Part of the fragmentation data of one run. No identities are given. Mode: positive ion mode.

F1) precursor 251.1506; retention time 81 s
1) 57.034 : 4
2) 84.081 : 6
3) 85.065 : 37
4) 103.039 : 4
5) 109.076 : 3
6) 126.103 : 10
7) 159.101 : 2
8) 180.149 : 5
9) 206.129 : 100
10) 207.132 : 7
11) 208.144 : 51
12) 209.148 : 4
13) 234.123 : 3
14) 251.150 : 55

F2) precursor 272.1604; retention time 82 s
1) 67.055 : 4
2) 69.070 : 3
3) 79.022 : 2
4) 99.081 : 48
5) 100.084 : 5
6) 105.917 : 2
7) 114.067 : 3
8) 126.103 : 5
9) 133.948 : 3
10) 151.959 : 4
11) 156.077 : 22
12) 157.081 : 2
13) 170.092 : 3
14) 180.113 : 39
15) 181.117 : 6
16) 182.092 : 29
17) 183.096 : 5
18) 195.949 : 3
19) 198.087 : 2
20) 214.119 : 11
21) 215.122 : 2
22) 222.124 : 100
23) 223.127 : 28
24) 240.134 : 13
25) 241.137 : 3
26) 254.150 : 25
27) 255.154 : 7
28) 272.160 : 14

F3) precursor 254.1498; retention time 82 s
1) 58.066 : 1
2) 63.944 : 15
3) 84.081 : 64
4) 85.065 : 1
5) 85.085 : 2
6) 99.081 : 24
7) 109.076 : 2
8) 126.103 : 19
9) 132.961 : 4
10) 138.066 : 4
11) 146.081 : 2
12) 148.956 : 2
13) 153.018 : 1
14) 156.077 : 5
15) 176.118 : 2
16) 176.911 : 3
17) 176.951 : 2
18) 180.113 : 37
19) 194.129 : 6
20) 194.964 : 1
21) 208.145 : 2
22) 212.140 : 2
23) 222.124 : 60
24) 223.127 : 5
25) 236.139 : 30
26) 237.143 : 3
27) 254.150 : 100

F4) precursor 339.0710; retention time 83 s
1) 126.103 : 6
2) 147.044 : 2
3) 163.039 : 32
4) 177.018 : 3
5) 203.034 : 100
6) 204.037 : 6
7) 205.050 : 5
8) 215.034 : 5
9) 229.049 : 2
10) 231.029 : 12
11) 233.044 : 3
12) 261.039 : 4
13) 279.050 : 5

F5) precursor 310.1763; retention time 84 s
1) 84.081 : 7
2) 97.065 : 1
3) 109.076 : 2
4) 110.097 : 4
5) 112.112 : 5
6) 126.103 : 8
7) 140.107 : 4
8) 156.102 : 7
9) 184.097 : 5
10) 206.129 : 2
11) 208.108 : 1
12) 220.181 : 3
13) 226.118 : 2
14) 236.176 : 1
15) 246.161 : 3
16) 248.176 : 5
17) 264.171 : 11
18) 265.174 : 1
19) 292.166 : 29
20) 293.169 : 2
21) 310.176 : 100

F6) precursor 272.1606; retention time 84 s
1) 58.066 : 11
2) 61.011 : 3
3) 65.957 : 4
4) 79.022 : 4
5) 84.081 : 10
6) 85.065 : 11
7) 99.081 : 44
8) 114.067 : 8
9) 126.103 : 59
10) 140.082 : 4
11) 144.113 : 8
12) 149.963 : 3
13) 156.077 : 59
14) 157.012 : 2
15) 164.118 : 8
16) 170.093 : 18
17) 180.113 : 34
18) 182.092 : 22
19) 214.119 : 38
20) 215.122 : 3
21) 218.868 : 2
22) 222.124 : 100
23) 223.127 : 3
24) 226.119 : 3
25) 240.134 : 52
26) 241.141 : 3
27) 254.150 : 38
28) 272.161 : 61

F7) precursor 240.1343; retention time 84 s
1) 58.066 : 1
2) 70.066 : 1
3) 84.081 : 8
4) 84.960 : 11
5) 86.061 : 1
6) 88.076 : 1
7) 97.076 : 1
8) 102.971 : 1
9) 109.076 : 6
10) 126.103 : 1
11) 132.066 : 12
12) 149.107 : 1
13) 161.107 : 2
14) 162.974 : 9
15) 178.134 : 18
16) 179.119 : 1
17) 179.137 : 1
18) 180.077 : 1
19) 180.984 : 5
20) 194.129 : 21
21) 195.132 : 2
22) 196.145 : 2
23) 222.124 : 2
24) 240.134 : 100

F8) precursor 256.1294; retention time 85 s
1) 84.081 : 25
2) 109.076 : 8
3) 126.103 : 17
4) 134.956 : 13
5) 140.082 : 3
6) 150.951 : 9
7) 152.082 : 5
8) 152.967 : 5
9) 178.946 : 6
10) 184.108 : 3
11) 196.108 : 100
12) 196.957 : 4
13) 197.112 : 6
14) 198.124 : 4
15) 210.124 : 13
16) 224.139 : 6
17) 225.148 : 3
18) 256.129 : 18

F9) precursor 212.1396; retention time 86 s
1) 84.081 : 14
2) 109.076 : 2
3) 126.103 : 7
4) 166.134 : 100
5) 167.138 : 6
6) 180.114 : 3
7) 194.129 : 25
8) 195.131 : 2
9) 212.139 : 22

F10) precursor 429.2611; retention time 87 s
1) 85.063 : 4
2) 126.101 : 54
3) 127.104 : 4
4) 140.080 : 3
5) 144.111 : 3
6) 166.097 : 3
7) 194.129 : 4
8) 206.129 : 18
9) 207.130 : 3
10) 212.103 : 4
11) 224.140 : 5
12) 248.174 : 2
13) 249.184 : 7
14) 302.197 : 11
15) 303.203 : 3
16) 329.209 : 5
17) 342.228 : 4
18) 345.203 : 100
19) 346.206 : 47
20) 347.209 : 3
21) 383.256 : 6
22) 384.260 : 4
23) 386.255 : 5
24) 387.259 : 4
25) 411.250 : 7
26) 412.255 : 5
27) 413.267 : 8
28) 429.261 : 27

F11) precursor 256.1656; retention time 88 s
1) 58.066 : 3
2) 84.081 : 58
3) 85.085 : 3
4) 99.081 : 7
5) 113.060 : 3
6) 126.103 : 41
7) 133.959 : 3
8) 134.956 : 30
9) 140.082 : 11
10) 150.951 : 21
11) 152.966 : 10
12) 166.097 : 9
13) 166.134 : 4
14) 168.962 : 4
15) 178.134 : 3
16) 178.908 : 2
17) 178.946 : 14
18) 184.108 : 26
19) 196.108 : 7
20) 196.956 : 8
21) 197.116 : 4
22) 198.124 : 36
23) 199.127 : 3
24) 210.124 : 36
25) 224.139 : 14
26) 225.147 : 25
27) 238.155 : 18
28) 256.165 : 100

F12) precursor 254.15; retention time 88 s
1) 84.081 : 8
2) 99.081 : 2
3) 110.060 : 3
4) 113.071 : 3
5) 152.118 : 2
6) 178.134 : 3
7) 179.105 : 7
8) 180.113 : 36
9) 194.129 : 8
10) 222.124 : 100
11) 223.127 : 8
12) 236.139 : 14
13) 254.150 : 11

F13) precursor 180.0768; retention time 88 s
1) 84.081 : 9
2) 109.076 : 23
3) 110.060 : 26
4) 110.072 : 11
5) 125.071 : 14
6) 135.055 : 6
7) 152.082 : 100
8) 153.086 : 3
9) 180.077 : 60

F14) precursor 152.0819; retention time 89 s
1) 57.070 : 2
2) 61.011 : 2
3) 67.055 : 5
4) 68.050 : 3
5) 69.009 : 7
6) 72.938 : 2
7) 79.022 : 1
8) 82.066 : 8
9) 84.081 : 46
10) 86.035 : 1
11) 107.061 : 3
12) 107.086 : 1
13) 107.960 : 5
14) 109.076 : 2
15) 110.060 : 57
16) 110.072 : 14
17) 111.968 : 2
18) 118.925 : 2
19) 123.008 : 2
20) 124.051 : 2
21) 125.071 : 13
22) 135.055 : 4
23) 152.082 : 100

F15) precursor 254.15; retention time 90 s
1) 84.081 : 3
2) 110.060 : 4
3) 113.071 : 4
4) 152.118 : 3
5) 179.105 : 9
6) 180.113 : 40
7) 181.117 : 6
8) 194.129 : 8
9) 196.108 : 2
10) 222.124 : 100
11) 223.127 : 23
12) 236.139 : 13
13) 237.143 : 3

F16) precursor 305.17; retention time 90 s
1) 84.079 : 18
2) 84.085 : 5
3) 109.074 : 3
4) 110.058 : 3
5) 126.101 : 6
6) 150.091 : 6
7) 151.098 : 5
8) 179.093 : 5
9) 203.081 : 3
10) 204.086 : 8
11) 204.112 : 7
12) 206.127 : 2
13) 222.099 : 6
14) 228.928 : 3
15) 230.105 : 3
16) 234.124 : 7
17) 241.133 : 2
18) 243.136 : 3
19) 258.160 : 27
20) 259.163 : 7
21) 260.138 : 3
22) 268.144 : 11
23) 269.150 : 4
24) 271.131 : 6
25) 276.171 : 2
26) 286.155 : 100
27) 287.158 : 35
28) 305.171 : 55

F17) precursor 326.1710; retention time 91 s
1) 85.065 : 3
2) 109.076 : 3
3) 126.103 : 4
4) 154.086 : 11
5) 178.134 : 2
6) 180.149 : 7
7) 205.116 : 2
8) 206.129 : 100
9) 207.132 : 7
10) 208.145 : 42
11) 209.148 : 3
12) 225.087 : 3
13) 242.113 : 5
14) 252.134 : 2
15) 308.162 : 4
16) 326.171 : 34

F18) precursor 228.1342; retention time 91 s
1) 84.081 : 6
2) 99.081 : 14
3) 110.072 : 100
4) 111.075 : 4
5) 125.095 : 48
6) 126.104 : 6
7) 152.082 : 10
8) 153.090 : 6
9) 166.134 : 8
10) 194.129 : 2
11) 196.108 : 100
12) 197.112 : 7
13) 228.134 : 12

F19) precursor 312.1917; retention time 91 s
1) 84.081 : 3
2) 85.065 : 2
3) 126.103 : 3
4) 140.082 : 20
5) 196.108 : 3
6) 224.139 : 6
7) 228.134 : 75
8) 229.137 : 5
9) 268.165 : 7
10) 294.179 : 4
11) 312.192 : 100

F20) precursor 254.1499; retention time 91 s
1) 84.081 : 22
2) 166.134 : 3
3) 194.129 : 75
4) 195.132 : 5
5) 254.150 : 100

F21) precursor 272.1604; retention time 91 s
1) 67.055 : 3
2) 99.081 : 41
3) 126.103 : 4
4) 156.077 : 10
5) 180.113 : 30
6) 182.092 : 21
7) 198.087 : 3
8) 212.140 : 2
9) 214.119 : 5
10) 222.124 : 100
11) 223.127 : 6
12) 240.134 : 8
13) 254.150 : 26
14) 272.160 : 12

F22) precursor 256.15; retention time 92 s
1) 84.081 : 30
2) 85.085 : 17
3) 126.103 : 5
4) 134.956 : 6
5) 150.951 : 4
6) 166.134 : 2
7) 167.138 : 5
8) 178.946 : 3
9) 194.129 : 27
10) 195.132 : 100
11) 196.135 : 13

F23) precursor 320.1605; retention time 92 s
1) 84.081 : 2
2) 85.065 : 1
3) 110.061 : 1
4) 126.103 : 4
5) 164.082 : 14
6) 204.114 : 2
7) 205.121 : 1
8) 206.093 : 4
9) 206.128 : 2
10) 207.136 : 1
11) 208.108 : 5
12) 232.145 : 2
13) 246.160 : 1
14) 250.155 : 4
15) 258.159 : 1
16) 274.155 : 13
17) 275.158 : 1
18) 284.139 : 3
19) 292.165 : 41
20) 293.169 : 4
21) 302.150 : 6
22) 320.160 : 100

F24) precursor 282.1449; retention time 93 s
1) 84.081 : 8
2) 85.065 : 2
3) 99.081 : 3
4) 100.051 : 13
5) 109.076 : 3
6) 110.060 : 3
7) 112.076 : 4
8) 126.103 : 7
9) 127.087 : 3
10) 140.082 : 5
11) 156.065 : 4
12) 170.129 : 3
13) 180.113 : 6
14) 184.108 : 12
15) 198.124 : 32
16) 204.113 : 12
17) 206.129 : 64
18) 207.132 : 5
19) 208.145 : 3
20) 210.160 : 2
21) 222.124 : 5
22) 224.139 : 5
23) 236.139 : 19
24) 236.175 : 12
25) 238.156 : 4
26) 250.118 : 3
27) 264.171 : 8
28) 282.145 : 100

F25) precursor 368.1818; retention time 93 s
1) 84.081 : 12
2) 101.060 : 5
3) 114.092 : 6
4) 123.056 : 28
5) 126.103 : 64
6) 152.081 : 7
7) 164.082 : 9
8) 166.098 : 3
9) 178.097 : 100
10) 179.101 : 5
11) 180.077 : 4
12) 206.130 : 4
13) 222.123 : 4
14) 232.108 : 15
15) 248.103 : 5
16) 249.111 : 6
17) 262.118 : 12
18) 262.154 : 4
19) 266.112 : 7
20) 274.119 : 3
21) 276.093 : 2
22) 290.150 : 4
23) 292.129 : 13
24) 310.140 : 4
25) 322.176 : 11
26) 336.156 : 9
27) 350.171 : 15
28) 368.182 : 79

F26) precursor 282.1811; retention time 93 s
1) 84.081 : 5
2) 85.065 : 2
3) 99.081 : 6
4) 100.051 : 27
5) 109.076 : 2
6) 126.103 : 7
7) 128.107 : 2
8) 140.082 : 13
9) 170.129 : 5
10) 180.113 : 12
11) 184.108 : 23
12) 198.124 : 63
13) 199.127 : 3
14) 204.113 : 8
15) 206.129 : 24
16) 207.133 : 2
17) 222.124 : 2
18) 224.139 : 6
19) 236.140 : 8
20) 236.176 : 22
21) 238.155 : 5
22) 250.118 : 2
23) 264.171 : 10
24) 282.181 : 100

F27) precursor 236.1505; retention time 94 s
1) 55.935 : 2
2) 84.081 : 74
3) 85.084 : 2
4) 126.103 : 2
5) 128.082 : 3
6) 153.077 : 50
7) 183.912 : 3
8) 193.145 : 8
9) 206.129 : 3
10) 213.923 : 3
11) 219.124 : 35
12) 220.127 : 3
13) 236.151 : 100

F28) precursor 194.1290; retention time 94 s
1) 69.034 : 35
2) 84.081 : 100
3) 85.084 : 4
4) 86.061 : 13
5) 96.081 : 2
6) 109.076 : 16
7) 110.060 : 3
8) 127.087 : 3
9) 139.087 : 14
10) 152.107 : 17
11) 159.091 : 3
12) 166.134 : 2
13) 177.102 : 3
14) 194.129 : 90

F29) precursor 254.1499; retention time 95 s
1) 84.081 : 23
2) 86.061 : 2
3) 96.081 : 8
4) 99.081 : 2
5) 109.076 : 2
6) 126.103 : 4
7) 138.103 : 3
8) 146.081 : 5
9) 161.107 : 1
10) 166.134 : 3
11) 180.113 : 3
12) 194.129 : 60
13) 195.133 : 4
14) 222.123 : 8
15) 236.139 : 7
16) 254.150 : 100

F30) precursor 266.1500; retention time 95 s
1) 84.081 : 12
2) 109.076 : 4
3) 112.076 : 6
4) 115.075 : 1
5) 126.103 : 4
6) 130.086 : 2
7) 144.947 : 2
8) 182.093 : 6
9) 220.144 : 4
10) 238.155 : 16
11) 239.157 : 1
12) 248.139 : 66
13) 249.142 : 5
14) 266.150 : 100

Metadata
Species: Euphorbiaceae
Mass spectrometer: Q-Exactive Plus
Preparation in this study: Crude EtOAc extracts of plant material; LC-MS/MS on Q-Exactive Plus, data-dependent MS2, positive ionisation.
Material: plant crude extract
Extract: ethyl acetate
Setting: New Caledonia
Method: Q-Exactive Plus, ddMS2, positive mode
Project: New Caledonian Euphorbiaceae part2
